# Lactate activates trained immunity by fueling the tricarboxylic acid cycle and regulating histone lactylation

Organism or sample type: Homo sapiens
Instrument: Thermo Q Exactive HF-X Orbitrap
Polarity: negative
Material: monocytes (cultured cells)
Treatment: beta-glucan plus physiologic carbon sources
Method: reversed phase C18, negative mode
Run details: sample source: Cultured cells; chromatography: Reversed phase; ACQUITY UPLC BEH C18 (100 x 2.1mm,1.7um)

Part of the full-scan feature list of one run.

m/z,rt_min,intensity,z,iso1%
136.0283,2.03,3.0e4,-,-
803.2378,2.03,2.1e4,1,59
297.9481,2.03,1.9e4,-,-
589.0733,2.03,1.8e4,-,-
431.9778,2.03,1.4e4,-,-
146.9387,2.04,9.9e4,1,4
267.0862,2.04,1.5e4,-,-
357.0686,2.04,1.4e4,-,-
107.0363,2.04,1.2e4,-,-
174.9561,2.06,2.3e5,-,-
413.0035,2.07,2.3e4,-,-
167.0562,2.07,1.8e4,-,-
331.0723,2.07,1.1e4,-,-
118.9067,2.07,9.6e3,-,-
75.0087,2.08,1.6e5,-,-
303.0499,2.11,1.3e5,1,11
140.9862,2.11,5.5e4,-,-
208.0284,2.11,3.4e4,-,-
226.0832,2.11,1.8e4,-,-
214.9492,2.11,1.4e4,-,-
102.9488,2.12,2.8e4,-,-
170.0240,2.12,1.3e4,-,-
251.1035,2.12,1.1e4,-,-
145.0507,2.13,4.7e4,-,-
336.0757,2.13,1.3e4,-,-
131.0715,2.13,3.9e4,1,13
550.1640,2.13,2.5e4,-,-
449.0241,2.13,1.7e4,-,-
75.0087,2.15,1.2e5,-,-
220.9179,2.17,1.2e5,-,-
222.9150,2.17,1.1e5,1,5
236.0597,2.17,1.1e5,-,-
101.0244,2.17,4.0e4,-,-
198.9543,2.17,3.0e4,-,-
318.0608,2.17,2.0e4,-,-
124.0074,2.17,1.3e5,1,3
210.9316,2.17,2.4e4,-,-
103.0037,2.17,1.4e4,-,-
190.0544,2.19,7.1e4,-,-
258.1343,2.19,2.1e4,-,-
